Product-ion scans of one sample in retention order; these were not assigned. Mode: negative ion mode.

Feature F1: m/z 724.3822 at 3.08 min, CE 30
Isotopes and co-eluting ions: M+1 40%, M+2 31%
STRONG (>20%) at m/z 201.0247 / 590.3163.
WEAK (<20%) at m/z 215.0223 / 217.0029 / 228.2851 / 228.9995 / 522.3834 / 545.2601 / 545.2806 / 590.3516 / 642.4897 / 642.5011 / 664.3531.

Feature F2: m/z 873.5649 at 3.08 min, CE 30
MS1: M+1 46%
STRONG (>20%) at m/z 436.2812.
WEAK (<20%) at m/z 436.3105.

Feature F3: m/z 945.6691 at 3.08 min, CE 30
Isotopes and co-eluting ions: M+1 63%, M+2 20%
STRONG (>20%) at m/z 436.2793.
WEAK (<20%) at m/z 945.6660.

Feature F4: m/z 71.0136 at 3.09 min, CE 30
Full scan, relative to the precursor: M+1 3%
STRONG (>20%) at m/z 41.0046 / 71.0121.

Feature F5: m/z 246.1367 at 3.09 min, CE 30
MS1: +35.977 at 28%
STRONG (>20%) at m/z 59.0142 / 108.0441 / 161.0460.

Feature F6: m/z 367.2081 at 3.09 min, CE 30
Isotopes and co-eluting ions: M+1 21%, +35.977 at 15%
STRONG (>20%) at m/z 71.0147 / 85.0306 / 109.0683.
WEAK (<20%) at m/z 61.9872 / 99.0437.

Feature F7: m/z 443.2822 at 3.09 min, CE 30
STRONG (>20%) at m/z 399.2576 / 443.2826.
WEAK (<20%) at m/z 130.0871 / 143.1140 / 228.1716 / 242.1786 / 413.2728.

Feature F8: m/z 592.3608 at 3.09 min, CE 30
STRONG (>20%) at m/z 494.3628 / 506.3224.
WEAK (<20%) at m/z 71.0147 / 281.2477 / 492.8018 / 532.2827.

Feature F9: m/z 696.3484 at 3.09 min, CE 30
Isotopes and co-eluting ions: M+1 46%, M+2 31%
STRONG (>20%) at m/z 201.0242 / 562.3001.
WEAK (<20%) at m/z 201.0563 / 491.2028 / 508.3459 / 517.2323 / 520.3567 / 520.3796 / 534.2498.

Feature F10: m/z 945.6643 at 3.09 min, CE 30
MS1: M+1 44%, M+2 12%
STRONG (>20%) at m/z 436.2790.
WEAK (<20%) at m/z 945.6555.

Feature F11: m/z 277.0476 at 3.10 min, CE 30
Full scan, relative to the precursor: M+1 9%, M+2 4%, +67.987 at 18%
STRONG (>20%) at m/z 120.9956 / 202.0173 / 232.0302 / 250.0418.
WEAK (<20%) at m/z 61.9889 / 71.0115 / 79.9580 / 80.9648 / 136.9872 / 136.9979 / 164.0041 / 190.0074 / 190.0178 / 204.0308 / 206.0100.

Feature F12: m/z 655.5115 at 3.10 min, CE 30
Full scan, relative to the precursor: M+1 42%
STRONG (>20%) at m/z 655.5203.
WEAK (<20%) at m/z 466.3261.

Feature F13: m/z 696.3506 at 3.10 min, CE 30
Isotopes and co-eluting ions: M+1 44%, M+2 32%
STRONG (>20%) at m/z 201.0247.
WEAK (<20%) at m/z 517.2397 / 562.3002 / 655.5042 / 660.3643.

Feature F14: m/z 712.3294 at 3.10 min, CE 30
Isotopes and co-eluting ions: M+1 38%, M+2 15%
STRONG (>20%) at m/z 217.0025.
WEAK (<20%) at m/z 173.0072 / 201.0227 / 202.0272 / 203.0231 / 578.3578.

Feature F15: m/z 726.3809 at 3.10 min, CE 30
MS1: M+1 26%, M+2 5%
STRONG (>20%) at m/z 217.0024.
WEAK (<20%) at m/z 156.9796 / 203.0249 / 641.4695 / 641.5065.

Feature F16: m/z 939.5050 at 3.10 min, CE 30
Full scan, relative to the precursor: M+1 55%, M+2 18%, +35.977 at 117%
STRONG (>20%) at m/z 881.4713 / 921.5009 / 939.5132.
WEAK (<20%) at m/z 443.2954 / 641.3226 / 707.3834 / 863.4573 / 878.6671 / 903.4781 / 903.5024 / 921.5804.

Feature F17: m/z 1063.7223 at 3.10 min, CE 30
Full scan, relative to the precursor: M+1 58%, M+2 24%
STRONG (>20%) at m/z 480.3073 / 494.3535 / 554.3401 / 568.3983.
WEAK (<20%) at m/z 480.3290 / 494.3855 / 540.3774 / 554.3872 / 555.3498 / 582.3848 / 881.4813 / 916.5922 / 921.5156 / 989.6507 / 989.6960 / 989.7275 / 1063.7325.

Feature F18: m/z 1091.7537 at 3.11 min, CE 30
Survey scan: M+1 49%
STRONG (>20%) at m/z 494.3525 / 508.3361 / 554.3284 / 568.3788 / 568.3976 / 582.3661 / 1063.7007.
WEAK (<20%) at m/z 480.3022 / 508.3048 / 522.4155 / 582.4028 / 596.4099.

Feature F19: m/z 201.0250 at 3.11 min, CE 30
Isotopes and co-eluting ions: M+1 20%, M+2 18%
STRONG (>20%) at m/z 59.0139.

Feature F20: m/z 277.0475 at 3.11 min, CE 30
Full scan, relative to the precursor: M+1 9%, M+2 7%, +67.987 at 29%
STRONG (>20%) at m/z 120.9961 / 232.0299 / 250.0409.
WEAK (<20%) at m/z 79.9543 / 79.9609 / 80.9652 / 94.0336 / 136.9915 / 190.0183 / 202.0283 / 232.0053 / 232.0414 / 277.0471.

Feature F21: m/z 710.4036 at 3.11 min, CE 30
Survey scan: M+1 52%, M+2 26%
STRONG (>20%) at m/z 201.0257 / 255.2324 / 480.3093.
WEAK (<20%) at m/z 531.2942 / 576.3457.

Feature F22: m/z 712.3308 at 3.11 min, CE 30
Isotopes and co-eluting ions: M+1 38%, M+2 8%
STRONG (>20%) at m/z 217.0024.
WEAK (<20%) at m/z 201.0258 / 202.0252 / 203.0216 / 203.0341 / 578.2549 / 578.3409.

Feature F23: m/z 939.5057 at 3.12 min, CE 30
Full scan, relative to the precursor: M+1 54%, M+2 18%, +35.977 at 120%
STRONG (>20%) at m/z 881.4672 / 921.5018 / 939.5110.
WEAK (<20%) at m/z 615.3004 / 641.3339 / 707.3575 / 863.4173 / 863.4594 / 903.4850.

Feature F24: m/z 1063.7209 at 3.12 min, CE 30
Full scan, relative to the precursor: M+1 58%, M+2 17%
STRONG (>20%) at m/z 480.3038 / 554.3460 / 568.4008.
WEAK (<20%) at m/z 494.3586 / 554.4467 / 881.4521 / 921.4882 / 989.6575 / 989.6912 / 1063.7164.

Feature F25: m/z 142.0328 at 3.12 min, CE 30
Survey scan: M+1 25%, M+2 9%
STRONG (>20%) at m/z 59.0129 / 60.0168.

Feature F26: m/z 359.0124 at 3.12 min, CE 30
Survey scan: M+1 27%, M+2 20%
STRONG (>20%) at m/z 59.0133 / 173.0117 / 201.0261 / 217.0025.
WEAK (<20%) at m/z 41.9987 / 156.9771 / 157.0354 / 217.0724.

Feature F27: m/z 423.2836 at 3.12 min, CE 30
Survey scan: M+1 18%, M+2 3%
STRONG (>20%) at m/z 78.9578 / 255.2346 / 423.2851.

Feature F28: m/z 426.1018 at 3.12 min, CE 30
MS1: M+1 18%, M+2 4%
STRONG (>20%) at m/z 138.0556 / 168.0662 / 202.0536.
WEAK (<20%) at m/z 108.0463 / 120.0447 / 122.0617 / 124.0206 / 140.0712 / 142.0305 / 142.0500 / 150.0518 / 200.0550.

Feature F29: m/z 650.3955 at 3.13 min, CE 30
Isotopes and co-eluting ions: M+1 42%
STRONG (>20%) at m/z 141.0166 / 466.3311 / 576.3475.
WEAK (<20%) at m/z 59.0158 / 143.0715 / 464.8721 / 480.3079 / 494.3611 / 503.2955 / 531.2874 / 531.2978 / 590.3138.

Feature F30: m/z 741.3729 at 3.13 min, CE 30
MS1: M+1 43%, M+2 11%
STRONG (>20%) at m/z 168.0649 / 202.0536 / 246.0443 / 480.3087.
WEAK (<20%) at m/z 138.0562 / 142.0331 / 200.0557 / 741.3690.

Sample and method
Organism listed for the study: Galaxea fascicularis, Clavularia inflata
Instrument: ABI Sciex 6600 TripleTOF
This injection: method: HILIC, negative mode; treatment: heat stress (33 °C); material: whole coral holobiont; time: 72 h; chromatography: HILIC; ACQUITY UPLC BEH Amide (100 x 2.1mm,1.7um)
Dataset: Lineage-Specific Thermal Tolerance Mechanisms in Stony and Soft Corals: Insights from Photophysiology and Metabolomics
